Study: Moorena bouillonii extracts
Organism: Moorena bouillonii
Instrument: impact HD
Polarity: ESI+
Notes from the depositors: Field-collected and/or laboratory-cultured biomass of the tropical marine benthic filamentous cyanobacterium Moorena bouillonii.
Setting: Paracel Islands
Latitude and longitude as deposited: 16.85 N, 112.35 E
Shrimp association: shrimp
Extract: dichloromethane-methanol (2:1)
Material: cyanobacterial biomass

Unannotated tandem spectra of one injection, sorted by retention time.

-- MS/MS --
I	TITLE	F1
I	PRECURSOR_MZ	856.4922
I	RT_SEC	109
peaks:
156.0779/9
272.1185/9
357.1727/100
358.1763/25
405.1392/33
406.1461/10
452.3463/28
484.2808/17
485.2767/10
532.2438/10

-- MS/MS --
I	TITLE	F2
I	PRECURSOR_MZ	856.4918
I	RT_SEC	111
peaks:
243.1553/11
272.1132/9
325.2407/18
357.1732/100
358.1782/27
405.1422/35
406.1401/9
452.3398/28
484.2799/25
532.2521/10

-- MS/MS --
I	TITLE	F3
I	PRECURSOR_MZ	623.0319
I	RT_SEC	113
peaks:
331.9443/13
393.9637/22
413.9703/15
415.9658/14
455.9828/20
475.9904/22
477.9855/37
540.0038/93
558.0151/32
623.0316/100

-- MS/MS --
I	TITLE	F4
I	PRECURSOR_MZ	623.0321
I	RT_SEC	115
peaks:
331.9436/12
393.9641/22
413.9706/14
415.9666/13
455.9831/20
475.9898/22
477.9856/37
540.0039/95
558.0154/31
623.0320/100

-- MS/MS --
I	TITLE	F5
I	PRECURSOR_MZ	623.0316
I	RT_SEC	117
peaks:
331.9427/11
393.9636/20
413.9704/15
415.9673/12
455.9824/17
475.9890/21
477.9852/35
540.0041/94
558.0146/31
623.0312/100

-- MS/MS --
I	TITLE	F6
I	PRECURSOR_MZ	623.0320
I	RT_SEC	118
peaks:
331.9438/11
393.9637/20
413.9709/14
415.9667/12
455.9836/19
475.9896/20
477.9859/37
540.0041/91
558.0146/30
623.0320/100

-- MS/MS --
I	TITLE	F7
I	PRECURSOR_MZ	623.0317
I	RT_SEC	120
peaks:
331.9430/11
393.9630/23
413.9704/15
415.9660/13
455.9827/19
475.9899/23
477.9853/37
540.0042/95
558.0152/31
623.0319/100

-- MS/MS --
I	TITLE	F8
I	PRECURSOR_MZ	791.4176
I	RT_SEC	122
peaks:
164.0854/100
192.0826/67
220.0792/62
445.2213/58
501.2502/68
502.2530/26
600.3210/69
601.3249/30
602.3327/33
791.4194/41

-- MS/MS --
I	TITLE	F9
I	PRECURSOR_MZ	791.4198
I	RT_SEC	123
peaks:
164.0852/100
192.0828/45
220.0797/45
310.1475/24
391.1722/22
445.2216/51
501.2502/65
600.3203/71
601.3226/26
791.4183/35

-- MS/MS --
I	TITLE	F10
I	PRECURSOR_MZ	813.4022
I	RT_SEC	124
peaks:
415.1804/3
415.6844/1
813.4020/100

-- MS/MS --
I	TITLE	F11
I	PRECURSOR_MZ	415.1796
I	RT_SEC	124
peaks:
121.0384/46
122.0420/9
161.0366/8
251.0807/4
301.1286/6
340.1193/10
347.1350/5
379.1029/8
413.2586/11
415.1790/100

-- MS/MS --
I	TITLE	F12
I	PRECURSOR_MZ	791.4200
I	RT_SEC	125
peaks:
164.0852/100
192.0826/55
220.0796/43
310.1474/29
391.1725/28
445.2221/63
501.2500/74
600.3211/74
601.3235/28
791.4191/40

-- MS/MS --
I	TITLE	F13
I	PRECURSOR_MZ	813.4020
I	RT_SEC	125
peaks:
415.1781/6
415.6800/3
416.1797/2
423.1669/1
810.8897/1
813.4019/100

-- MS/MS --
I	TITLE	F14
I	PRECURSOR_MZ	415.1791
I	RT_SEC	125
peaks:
121.0383/48
122.0437/5
161.0385/5
164.0851/5
331.1081/4
340.1147/5
379.0986/6
394.6627/4
413.2626/5
415.1785/100

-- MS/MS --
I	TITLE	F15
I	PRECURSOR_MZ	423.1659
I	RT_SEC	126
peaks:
91.0240/4
114.1005/24
115.1043/4
121.0380/100
122.0419/12
130.9755/4
161.0380/6
164.0869/8
339.0994/4
423.1639/49

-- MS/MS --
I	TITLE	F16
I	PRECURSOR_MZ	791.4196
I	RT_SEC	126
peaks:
164.0852/100
192.0827/47
220.0799/40
310.1474/28
391.1726/28
445.2218/62
501.2503/71
600.3205/70
601.3238/27
791.4193/36

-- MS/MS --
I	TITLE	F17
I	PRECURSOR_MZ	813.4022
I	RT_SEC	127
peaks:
415.1794/9
415.6802/6
416.1804/2
416.6811/1
423.1650/1
810.8960/1
813.4012/100

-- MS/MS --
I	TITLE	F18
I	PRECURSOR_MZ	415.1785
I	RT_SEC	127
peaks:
121.0382/49
122.0409/6
161.0365/6
251.0808/4
304.0906/4
326.0816/4
340.1174/4
379.0992/4
394.6653/4
415.1783/100

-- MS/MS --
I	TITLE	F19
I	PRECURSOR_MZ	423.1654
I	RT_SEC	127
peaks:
114.1011/18
115.1033/6
121.0377/100
122.0420/14
130.9762/4
161.0377/9
164.0846/17
165.0336/4
198.0353/5
423.1642/58

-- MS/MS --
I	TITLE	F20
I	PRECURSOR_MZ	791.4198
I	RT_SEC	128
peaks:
164.0852/100
192.0826/49
220.0795/38
310.1478/28
391.1727/26
445.2218/62
501.2502/69
600.3210/70
601.3238/28
791.4199/36

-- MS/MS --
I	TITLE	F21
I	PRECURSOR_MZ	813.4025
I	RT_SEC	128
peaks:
121.0372/1
415.1789/8
415.6792/4
416.1794/2
416.6823/1
423.1644/1
813.4021/100

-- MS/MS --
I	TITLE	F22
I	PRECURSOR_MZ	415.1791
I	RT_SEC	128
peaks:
121.0381/62
122.0418/6
161.0381/6
164.0868/4
304.0868/6
326.0828/4
340.1169/5
347.1324/5
379.1058/4
415.1793/100

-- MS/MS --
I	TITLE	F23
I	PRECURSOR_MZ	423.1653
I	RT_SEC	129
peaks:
114.0994/24
121.0383/100
121.0725/5
122.0415/19
161.0390/4
164.0900/9
323.2231/5
395.1534/6
396.1562/5
423.1656/52

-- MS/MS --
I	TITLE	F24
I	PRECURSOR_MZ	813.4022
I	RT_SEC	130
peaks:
415.1800/7
415.6813/3
416.1819/1
423.1665/1
813.4027/100

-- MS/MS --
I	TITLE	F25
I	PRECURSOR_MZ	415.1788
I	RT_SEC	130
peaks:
121.0384/62
122.0400/5
164.0851/7
317.0850/5
331.1124/4
340.1203/5
347.1359/5
379.1068/10
413.2594/7
415.1783/100

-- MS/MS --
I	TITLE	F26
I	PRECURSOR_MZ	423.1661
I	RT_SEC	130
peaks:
114.1004/29
121.0384/100
122.0424/13
130.9766/5
164.0863/8
331.2153/5
421.2264/4
423.1661/47

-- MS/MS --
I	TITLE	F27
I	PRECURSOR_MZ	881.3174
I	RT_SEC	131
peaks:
813.4039/20
814.4042/13
835.3787/9
843.3399/11
845.3406/100
846.3452/42
847.3390/18
878.4678/20
879.4909/11
881.3135/44

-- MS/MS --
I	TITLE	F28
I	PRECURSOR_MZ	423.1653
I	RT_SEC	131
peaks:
114.1014/16
121.0383/100
122.0409/5
164.0854/13
326.0555/4
335.0556/6
420.3000/4
423.1668/42

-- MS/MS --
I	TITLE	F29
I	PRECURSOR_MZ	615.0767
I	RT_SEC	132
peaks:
198.0401/7
210.1318/15
391.0354/6
408.0935/7
450.1072/23
579.0988/100
580.1006/26
581.0964/40
582.0970/9
615.0746/9

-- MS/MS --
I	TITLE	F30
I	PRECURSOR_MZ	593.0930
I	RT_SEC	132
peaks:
107.0564/5
171.9855/45
180.0275/23
198.0395/100
199.0436/12
210.1320/17
351.0379/19
369.0477/37
370.0507/7
415.1832/6

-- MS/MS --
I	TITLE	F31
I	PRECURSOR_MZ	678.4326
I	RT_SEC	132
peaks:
262.1279/12
324.1682/8
362.1830/13
370.1707/8
424.2256/11
551.3271/9
607.3561/11
616.3930/8
634.4069/16
678.4301/100

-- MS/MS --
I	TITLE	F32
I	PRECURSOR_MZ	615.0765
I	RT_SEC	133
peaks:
198.0402/5
210.1309/13
391.0336/7
408.0963/7
450.1060/18
451.1090/6
579.0987/100
580.1008/26
581.0957/36
582.0981/7

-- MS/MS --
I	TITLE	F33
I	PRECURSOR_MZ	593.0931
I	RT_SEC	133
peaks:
153.9715/9
171.9856/25
180.0257/18
189.9976/8
198.0396/100
199.0418/14
210.1314/16
351.0367/16
369.0488/44
370.0518/6

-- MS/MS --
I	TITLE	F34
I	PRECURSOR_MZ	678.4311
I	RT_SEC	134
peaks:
210.1292/15
243.0673/9
262.1277/17
338.1473/9
370.1747/8
424.2268/14
551.3284/10
616.3928/9
634.4068/8
678.4288/100

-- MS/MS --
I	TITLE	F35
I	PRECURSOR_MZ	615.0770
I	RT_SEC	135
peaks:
210.1301/21
391.0335/10
408.0968/7
450.1079/26
452.1059/10
579.0988/100
580.1011/26
581.0977/45
582.0999/6
615.0749/7

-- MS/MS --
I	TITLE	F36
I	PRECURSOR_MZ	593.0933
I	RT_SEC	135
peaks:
171.9857/38
180.0271/25
198.0403/100
199.0435/16
200.0359/7
210.1321/17
240.0533/8
351.0380/14
369.0485/34
370.0548/5

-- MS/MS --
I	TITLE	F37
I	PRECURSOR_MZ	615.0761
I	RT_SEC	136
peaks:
210.1327/20
224.1477/7
391.0317/7
408.0913/8
450.1061/25
579.0991/100
580.0995/31
581.0981/48
582.0966/10
615.0845/8

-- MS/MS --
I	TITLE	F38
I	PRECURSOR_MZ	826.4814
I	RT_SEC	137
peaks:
156.0795/39
213.1421/19
270.1929/34
345.1190/27
397.2995/100
398.3049/20
430.1746/58
431.1790/20
557.2760/40
826.4763/24

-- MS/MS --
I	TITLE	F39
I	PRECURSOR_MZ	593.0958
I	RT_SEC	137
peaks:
107.0574/8
153.9714/9
171.9852/31
180.0281/23
198.0396/100
199.0459/9
210.1313/30
351.0383/20
369.0492/42
370.0487/9

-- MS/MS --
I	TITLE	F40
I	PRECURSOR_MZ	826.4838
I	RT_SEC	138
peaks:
116.0435/20
156.0792/49
213.1418/23
270.1922/36
345.1173/32
397.2996/100
398.3015/25
430.1745/79
557.2756/35
826.4799/22

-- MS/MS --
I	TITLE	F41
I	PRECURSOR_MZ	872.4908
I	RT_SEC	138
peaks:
116.0434/29
128.0808/24
156.0790/99
213.1417/60
243.1547/38
270.1914/37
397.2991/100
398.3021/26
476.1805/26
872.4901/41

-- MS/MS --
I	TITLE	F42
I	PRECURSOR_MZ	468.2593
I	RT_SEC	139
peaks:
120.0758/40
382.2440/100
383.2469/37
384.2403/48
396.2601/44
418.2201/35
420.2180/29
436.2258/16
450.2444/18
452.2471/17

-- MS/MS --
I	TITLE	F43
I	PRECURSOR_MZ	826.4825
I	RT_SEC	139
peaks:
116.0430/25
156.0797/41
213.1429/26
270.1944/43
345.1170/25
397.2989/100
398.3023/23
430.1742/68
557.2764/37
826.4805/25

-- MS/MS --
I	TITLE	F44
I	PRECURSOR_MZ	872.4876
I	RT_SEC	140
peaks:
100.0826/22
128.0820/17
156.0797/75
213.1396/24
243.1562/24
270.1926/39
397.2997/100
398.3046/18
426.1944/20
476.1816/34

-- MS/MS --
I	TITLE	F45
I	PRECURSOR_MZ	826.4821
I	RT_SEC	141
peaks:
128.0808/19
156.0784/42
213.1430/21
243.1555/17
270.1930/36
345.1180/33
397.2990/100
398.3030/28
430.1749/60
557.2780/42

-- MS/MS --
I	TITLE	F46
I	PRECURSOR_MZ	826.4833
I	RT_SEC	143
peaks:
156.0798/49
213.1420/20
270.1938/34
345.1169/24
397.2991/100
398.3024/26
430.1741/71
431.1770/17
557.2768/43
826.4811/21

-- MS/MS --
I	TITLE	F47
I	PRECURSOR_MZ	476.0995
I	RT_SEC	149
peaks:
206.0089/3
234.0377/13
235.0457/5
252.0488/3
308.0819/4
404.1387/6
440.1209/100
441.1247/23
442.1198/39
443.1230/5

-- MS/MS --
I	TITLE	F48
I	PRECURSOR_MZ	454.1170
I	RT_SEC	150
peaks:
180.0256/21
198.0397/100
199.0423/7
200.0396/4
212.0570/13

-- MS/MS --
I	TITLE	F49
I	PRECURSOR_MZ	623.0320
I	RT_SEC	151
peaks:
331.9441/12
393.9633/22
413.9703/13
415.9652/13
455.9829/19
475.9896/22
477.9853/37
540.0044/91
558.0151/30
623.0315/100

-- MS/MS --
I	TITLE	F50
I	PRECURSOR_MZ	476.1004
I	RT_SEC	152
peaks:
234.0391/13
337.2053/4
372.2344/5
404.1454/12
440.1203/100
441.1263/24
442.1193/29
443.1228/8
460.3832/5

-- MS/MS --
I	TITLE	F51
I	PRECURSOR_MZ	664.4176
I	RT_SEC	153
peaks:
210.1307/5
250.1227/5
260.1091/10
310.1533/9
392.2000/5
410.2118/5
424.2266/11
537.3160/13
632.3792/5
664.4154/100

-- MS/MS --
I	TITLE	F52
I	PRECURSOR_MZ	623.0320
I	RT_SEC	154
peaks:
331.9438/11
393.9635/22
413.9710/14
415.9659/13
455.9825/20
475.9898/22
477.9857/35
540.0041/91
558.0157/30
623.0312/100

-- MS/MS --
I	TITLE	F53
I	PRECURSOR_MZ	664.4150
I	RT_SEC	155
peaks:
210.1329/11
260.1113/13
310.1494/12
320.2494/6
410.2063/9
424.2245/8
487.2747/6
537.3107/17
632.3873/9
664.4159/100

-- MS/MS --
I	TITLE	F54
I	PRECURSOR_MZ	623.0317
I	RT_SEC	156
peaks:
331.9442/10
393.9636/20
413.9701/12
415.9664/12
455.9833/17
475.9897/19
477.9859/33
540.0041/88
558.0153/28
623.0318/100

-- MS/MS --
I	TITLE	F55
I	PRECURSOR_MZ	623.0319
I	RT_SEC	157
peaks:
331.9443/12
393.9636/20
413.9705/13
415.9657/14
455.9828/17
475.9893/20
477.9847/35
540.0037/88
558.0148/32
623.0312/100

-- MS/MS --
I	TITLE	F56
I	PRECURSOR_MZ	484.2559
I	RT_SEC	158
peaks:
114.0275/41
120.0758/36
146.0563/43
184.0765/100
198.0930/36
382.2426/55
396.2543/17
398.2408/38
418.2245/23
452.2469/21

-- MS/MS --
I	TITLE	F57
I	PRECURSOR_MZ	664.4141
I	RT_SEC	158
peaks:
210.1296/7
260.1120/11
310.1518/11
320.2455/11
378.1828/6
410.2072/10
424.2268/6
537.3146/12
632.3898/7
664.4131/100

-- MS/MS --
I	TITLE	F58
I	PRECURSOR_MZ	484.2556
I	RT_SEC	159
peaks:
114.0281/44
120.0745/58
146.0574/82
184.0767/100
198.0944/39
382.2429/94
383.2463/36
398.2395/60
418.2196/47
452.2448/40

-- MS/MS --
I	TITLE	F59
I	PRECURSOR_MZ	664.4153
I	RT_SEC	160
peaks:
210.1306/8
260.1126/14
310.1503/9
320.2467/11
410.2084/11
424.2232/7
487.2756/7
537.3130/8
632.3835/11
664.4138/100

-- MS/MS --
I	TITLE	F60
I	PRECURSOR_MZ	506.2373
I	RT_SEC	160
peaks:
164.0465/8
166.0620/35
182.0591/13
238.0891/100
239.0957/13
416.2709/7
452.2457/13
454.2489/9
470.2658/10
503.3519/12

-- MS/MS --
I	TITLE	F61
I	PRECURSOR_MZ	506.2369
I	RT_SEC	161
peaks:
166.0620/48
182.0593/12
238.0893/100
239.0923/11
320.2457/7
416.2716/15
432.2164/7
452.2490/22
470.2593/11
472.2612/8

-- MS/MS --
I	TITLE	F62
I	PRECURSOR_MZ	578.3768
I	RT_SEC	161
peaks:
141.0275/19
155.0441/19
168.0789/24
250.1267/59
268.1371/34
395.2452/31
532.3704/100
533.3740/32
537.3497/42
578.3737/99

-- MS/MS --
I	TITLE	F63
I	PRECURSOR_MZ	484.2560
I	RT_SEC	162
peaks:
120.0755/54
146.0574/32
184.0771/62
186.0930/41
382.2421/98
384.2429/32
396.2578/45
398.2393/100
400.2376/36
450.2470/34

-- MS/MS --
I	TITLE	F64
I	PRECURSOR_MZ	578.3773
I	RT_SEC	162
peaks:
141.0272/24
168.0772/40
228.1438/18
250.1266/47
268.1383/43
395.2430/38
532.3699/100
533.3751/33
537.3481/30
578.3765/96

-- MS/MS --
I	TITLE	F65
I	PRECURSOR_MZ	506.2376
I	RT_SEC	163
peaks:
166.0618/83
182.0610/17
238.0896/100
239.0960/11
266.1228/9
416.2758/11
452.2532/15
454.2476/10
470.2588/27
504.2848/10

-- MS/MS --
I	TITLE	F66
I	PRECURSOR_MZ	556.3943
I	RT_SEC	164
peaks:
86.0654/9
100.0828/75
101.0867/6
125.0689/4
200.1457/95
201.1481/17
224.1111/4
228.1436/100
229.1443/9
376.2762/4

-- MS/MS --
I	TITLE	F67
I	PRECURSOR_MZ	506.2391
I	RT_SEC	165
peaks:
166.0620/36
182.0594/18
238.0890/100
239.0907/9
416.2730/11
418.2035/7
422.2404/7
452.2457/16
470.2567/19
504.2831/39

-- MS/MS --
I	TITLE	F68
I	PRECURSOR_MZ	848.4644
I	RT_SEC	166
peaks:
470.1686/2
471.1804/1
579.2617/5
580.2666/2
597.2632/1
694.3253/19
695.3288/6
696.3246/3
846.4423/2
848.4662/100

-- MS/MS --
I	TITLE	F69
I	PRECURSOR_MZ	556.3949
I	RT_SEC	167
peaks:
86.0640/9
100.0822/71
131.0231/8
164.0835/17
193.0636/12
200.1463/74
201.1512/16
224.1105/10
228.1442/100
229.1467/23

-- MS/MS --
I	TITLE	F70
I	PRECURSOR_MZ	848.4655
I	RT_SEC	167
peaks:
336.1844/1
470.1684/2
471.1675/1
579.2603/4
580.2625/2
694.3260/22
695.3249/6
696.3305/4
846.4572/2
848.4649/100

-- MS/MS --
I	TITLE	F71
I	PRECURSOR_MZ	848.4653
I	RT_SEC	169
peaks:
368.2449/1
470.1644/1
579.2650/3
580.2573/1
597.2725/1
694.3257/17
695.3300/6
696.3173/2
846.4473/2
848.4636/100

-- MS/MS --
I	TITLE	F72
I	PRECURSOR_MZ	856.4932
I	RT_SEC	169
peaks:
156.0793/14
183.1291/15
211.1264/39
270.1922/24
359.1321/16
397.2998/100
398.3004/20
442.1720/33
460.1852/19
569.2789/25

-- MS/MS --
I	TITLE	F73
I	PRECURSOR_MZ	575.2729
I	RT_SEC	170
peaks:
141.0279/7
168.0795/9
224.1486/7
250.1266/7
268.1386/9
355.1564/15
427.2109/9
532.3644/8
572.0306/6
575.2707/100

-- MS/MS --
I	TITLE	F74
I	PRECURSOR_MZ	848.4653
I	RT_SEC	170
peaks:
470.1633/2
579.2583/5
580.2603/1
597.2805/1
694.3270/25
695.3303/7
696.3264/3
697.3335/1
846.4593/1
848.4655/100

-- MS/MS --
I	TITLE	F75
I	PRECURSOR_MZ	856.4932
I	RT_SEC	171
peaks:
183.1290/20
211.1275/41
243.1554/15
270.1930/28
359.1334/13
397.3000/100
398.3040/28
442.1735/30
569.2797/26
838.4811/12

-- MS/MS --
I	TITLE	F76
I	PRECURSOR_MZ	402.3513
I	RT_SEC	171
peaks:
105.0419/2
115.9316/10
133.9457/5
247.9194/2
283.2509/100
284.2542/18
313.9235/2
393.9576/2
400.2774/3
402.3516/7

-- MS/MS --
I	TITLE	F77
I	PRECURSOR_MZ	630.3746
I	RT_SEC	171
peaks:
182.1341/10
210.1308/80
211.1331/20
253.0551/11
324.1914/7
366.1469/22
390.1815/6
493.2499/17
503.2723/8
630.3738/100

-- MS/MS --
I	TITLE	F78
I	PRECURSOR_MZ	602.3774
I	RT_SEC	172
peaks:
166.0650/2
224.1468/3
248.1109/25
249.1140/4
362.1852/50
363.1903/9
377.2322/3
489.2872/9
490.2872/4
602.3774/100

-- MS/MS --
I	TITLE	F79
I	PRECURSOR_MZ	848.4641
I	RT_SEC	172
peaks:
579.2574/5
580.2688/1
694.3308/14
695.3308/7
696.3276/2
846.4434/2
848.4642/100

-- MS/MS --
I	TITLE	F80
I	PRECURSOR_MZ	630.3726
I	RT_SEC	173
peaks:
210.1306/100
211.1350/23
253.0483/13
276.1079/8
324.1902/12
366.1433/23
390.1837/12
478.2951/7
493.2512/12
630.3734/95

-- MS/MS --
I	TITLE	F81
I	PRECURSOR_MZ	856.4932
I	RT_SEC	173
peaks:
116.0439/22
199.1251/21
211.1286/30
243.1571/16
270.1935/25
359.1299/15
397.2995/100
398.3021/39
442.1721/30
569.2769/27

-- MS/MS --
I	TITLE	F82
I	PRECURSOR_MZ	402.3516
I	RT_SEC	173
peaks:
113.9377/3
115.9326/18
133.9449/13
164.9617/6
283.2504/100
284.2540/28
316.9711/3
393.9629/4
400.2730/7
402.3543/7

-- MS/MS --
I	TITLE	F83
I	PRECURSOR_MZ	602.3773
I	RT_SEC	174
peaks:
166.0632/3
224.1474/5
248.1103/25
249.1156/5
362.1860/60
363.1906/10
364.1979/3
377.2302/3
489.2896/13
602.3765/100

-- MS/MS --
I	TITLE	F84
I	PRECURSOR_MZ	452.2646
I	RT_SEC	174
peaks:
88.0446/11
102.0626/75
120.0748/47
384.2562/19
385.2641/9
386.2531/11
416.2847/100
417.2912/22
418.2835/41
419.2896/9

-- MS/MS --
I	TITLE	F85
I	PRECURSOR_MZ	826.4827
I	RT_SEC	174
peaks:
156.0792/22
171.1293/14
199.1256/100
270.1924/13
359.1317/23
397.3006/16
430.1722/24
468.3411/14
557.2766/18
826.4709/15

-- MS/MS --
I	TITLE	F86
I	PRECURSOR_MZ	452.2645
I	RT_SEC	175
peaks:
88.0448/9
102.0623/69
120.0755/50
384.2592/31
385.2594/8
386.2569/8
398.2739/8
416.2853/100
417.2886/23
418.2844/25

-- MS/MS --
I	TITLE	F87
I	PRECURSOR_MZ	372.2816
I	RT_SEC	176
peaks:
81.0367/5
98.0304/4
105.0413/100
106.0455/10
107.0557/4
119.0566/6
121.0758/5
122.0691/25
148.0522/8
286.2051/5

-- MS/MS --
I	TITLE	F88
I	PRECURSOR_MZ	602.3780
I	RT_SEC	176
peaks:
224.1467/4
248.1099/19
249.1129/4
320.1366/3
362.1857/52
363.1918/9
377.2324/2
489.2915/13
490.2942/5
602.3768/100

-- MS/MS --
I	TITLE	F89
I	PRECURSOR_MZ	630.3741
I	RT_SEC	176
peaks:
182.1342/8
210.1310/70
211.1336/23
239.0391/11
276.1071/7
366.1422/14
376.1630/8
493.2474/18
503.2695/7
630.3723/100

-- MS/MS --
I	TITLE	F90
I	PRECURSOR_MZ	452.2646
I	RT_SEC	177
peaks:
88.0445/8
102.0627/75
120.0750/48
384.2579/31
385.2491/8
386.2537/8
398.2747/10
416.2862/100
417.2911/24
418.2836/27

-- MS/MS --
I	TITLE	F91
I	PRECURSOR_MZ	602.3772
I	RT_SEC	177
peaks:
224.1483/6
248.1123/25
291.0775/2
348.1705/3
362.1842/51
363.1875/6
364.1886/2
489.2906/14
490.2952/4
602.3774/100

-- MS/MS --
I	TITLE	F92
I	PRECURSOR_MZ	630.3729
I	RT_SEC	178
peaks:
100.0818/7
182.1324/7
210.1317/71
211.1337/19
239.0389/12
324.1907/7
366.1430/19
367.1485/8
493.2472/19
630.3722/100

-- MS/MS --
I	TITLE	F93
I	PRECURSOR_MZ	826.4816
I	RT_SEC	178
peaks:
116.0441/25
128.0819/19
156.0791/60
213.1418/31
256.1758/35
359.1352/29
383.2833/100
384.2843/27
444.1909/66
571.2930/43

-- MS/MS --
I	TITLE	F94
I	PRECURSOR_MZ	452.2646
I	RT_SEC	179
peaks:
70.0319/6
88.0438/12
102.0625/74
120.0754/46
384.2597/27
385.2548/14
386.2525/12
416.2864/100
417.2900/23
418.2851/29

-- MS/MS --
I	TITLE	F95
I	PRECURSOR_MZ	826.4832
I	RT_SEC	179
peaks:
156.0794/54
213.1431/26
256.1766/41
359.1335/37
383.2824/100
384.2867/26
444.1905/73
445.1925/24
571.2939/41
826.4838/19

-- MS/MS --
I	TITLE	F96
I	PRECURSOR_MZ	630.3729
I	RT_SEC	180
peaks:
138.1055/7
168.0807/6
210.1309/77
211.1347/26
239.0368/13
366.1418/15
376.1655/11
493.2460/14
494.2539/5
630.3721/100

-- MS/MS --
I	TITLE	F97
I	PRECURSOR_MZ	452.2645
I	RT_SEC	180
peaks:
70.0306/9
102.0625/82
120.0755/53
146.0572/10
348.2814/9
384.2579/39
398.2748/11
416.2874/100
417.2906/24
418.2857/31

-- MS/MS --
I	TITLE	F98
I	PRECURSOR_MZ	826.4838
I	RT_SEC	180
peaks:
116.0427/20
156.0793/49
213.1426/26
256.1763/43
359.1331/24
383.2831/100
384.2857/25
444.1904/60
445.1931/20
571.2941/36

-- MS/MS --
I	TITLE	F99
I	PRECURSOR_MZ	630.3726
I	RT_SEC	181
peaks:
182.1335/6
210.1310/100
211.1349/23
239.0367/14
323.1851/7
366.1479/15
376.1682/10
406.2492/7
493.2443/14
630.3716/97

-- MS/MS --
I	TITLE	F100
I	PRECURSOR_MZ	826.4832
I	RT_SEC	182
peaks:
128.0820/17
156.0796/46
213.1423/19
256.1768/34
359.1341/25
383.2827/100
384.2858/23
444.1892/60
571.2934/31
826.4812/21
